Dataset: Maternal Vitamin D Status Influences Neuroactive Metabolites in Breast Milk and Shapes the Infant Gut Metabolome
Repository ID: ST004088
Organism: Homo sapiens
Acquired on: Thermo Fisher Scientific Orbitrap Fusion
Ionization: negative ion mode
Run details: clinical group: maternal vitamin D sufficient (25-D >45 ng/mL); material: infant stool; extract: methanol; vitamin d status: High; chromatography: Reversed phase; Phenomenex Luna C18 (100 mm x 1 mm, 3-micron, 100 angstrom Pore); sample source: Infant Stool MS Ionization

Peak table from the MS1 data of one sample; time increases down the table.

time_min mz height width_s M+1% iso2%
17.41 121.0294 3.4e4 60 13 -
17.41 396.1928 3.2e4 42 - -
17.41 349.2016 2.1e4 22 - -
17.41 519.3440 1.9e4 8 40 -
17.42 112.9855 7.8e4 4 - -
17.42 145.0506 4.7e4 12 - -
17.46 495.3327 2.7e4 9 29 -
17.47 117.0192 6.0e4 7 - -
17.47 362.9552 2.3e4 8 - -
17.47 225.8973 2.1e4 48 - -
17.47 267.1603 2.2e4 10 20 -
17.48 144.0666 6.8e4 4 - -
17.48 344.1896 4.8e4 12 - -
17.50 442.3173 4.5e4 9 28 -
17.50 626.3623 2.2e4 9 - -
17.51 112.9855 7.8e4 11 - -
17.53 625.3589 6.1e4 9 - -
17.53 202.0714 2.0e4 4 - -
17.54 486.3435 2.2e4 10 32 -
17.54 597.3641 1.9e4 9 - -
17.55 144.0666 6.6e4 4 - -
17.56 362.9554 2.6e4 11 - -
17.56 327.2174 2.3e4 18 - -
17.57 174.9561 5.9e4 4 - -
17.57 599.2507 2.4e4 7 42 -
17.58 362.9827 2.4e4 10 - -
17.59 145.0506 4.1e4 3 - -
17.60 313.1193 2.4e4 9 23 -
17.62 407.2800 7.1e4 8 26 -
17.62 241.1445 2.2e4 23 17 -
17.62 475.2677 1.9e4 6 30 -
17.63 343.1183 3.1e4 8 - -
17.63 627.2455 1.8e4 6 - -
17.64 553.3384 1.1e5 8 32 7
17.64 145.0506 4.2e4 3 - -
17.65 481.3171 3.7e4 11 35 -
17.65 300.2179 2.1e4 7 - -
17.67 112.9855 7.0e4 2 - -
17.67 199.1704 3.7e4 8 16 -
17.67 309.2070 3.1e4 9 - -
17.67 362.9831 2.2e4 7 - -
17.70 112.9855 7.4e4 3 - -
17.70 117.0192 6.1e4 8 - -
17.71 121.0294 3.1e4 93 - -
17.72 473.3039 2.7e4 8 37 -
17.72 551.3205 2.3e4 8 35 -
17.73 145.0506 4.8e4 4 - -
17.73 329.2331 4.0e4 26 23 -
17.73 607.3484 3.1e4 10 40 -
17.74 362.9555 2.2e4 16 - -
17.74 377.2330 9.0e4 25 24 -
17.75 144.0666 6.7e4 13 - -
17.77 221.0819 4.4e4 9 - -
17.78 112.9855 7.3e4 5 - -
17.78 473.2392 2.8e4 8 30 -
17.79 145.0506 4.4e4 4 - -
17.79 495.2964 3.0e4 11 35 -
17.79 362.9828 2.5e4 8 - -
17.80 625.3589 4.2e4 10 40 -
17.80 227.1289 3.2e4 8 - -
17.80 117.0192 5.8e4 6 - -
17.80 117.9286 3.7e4 3 - -
17.81 144.0666 6.4e4 24 - -
17.81 451.2700 3.9e4 10 - -
17.83 468.3329 5.0e4 8 29 -
17.83 405.2647 2.4e4 10 28 -
17.83 437.3495 2.2e4 8 25 -
17.84 353.2330 1.2e5 16 - -
17.84 112.9855 7.5e4 9 - -
17.84 355.2486 6.3e4 21 24 -
17.84 609.3639 3.2e4 11 32 -
17.84 328.1617 2.6e4 23 - -
17.88 145.0506 4.2e4 14 - -
17.89 117.0192 5.9e4 4 - -
17.89 354.2364 2.9e4 15 14 -
17.89 362.9828 2.2e4 8 - -
17.91 362.9555 2.0e4 7 - -
17.93 511.3277 4.9e4 10 35 -
17.94 351.2173 7.6e4 25 - -
17.96 346.2053 3.1e4 10 - -
17.96 455.2273 2.6e4 49 30 -
17.96 362.9556 2.0e4 16 - -
17.97 352.2207 2.1e4 22 - -
17.97 583.3119 1.9e4 9 - -
17.97 487.2371 5.9e4 30 28 -
17.97 311.2227 2.4e4 15 - -
17.98 362.9826 2.0e4 3 - -
17.99 112.9855 7.2e4 10 - -
17.99 117.0192 5.3e4 10 - -
18.00 499.3547 2.0e4 7 - -
18.01 357.2643 3.7e4 12 22 -
18.01 374.3272 3.1e4 9 - -
18.01 569.3232 2.4e4 8 - -
18.01 453.3043 2.0e4 3 - -
18.02 456.2942 3.3e4 9 - -
18.05 552.2029 9.8e4 9 41 10
18.05 525.2162 4.5e4 9 36 10
18.05 555.2105 3.2e4 8 29 -
18.05 503.2682 2.5e4 9 24 -
18.05 507.2052 1.8e4 9 29 -
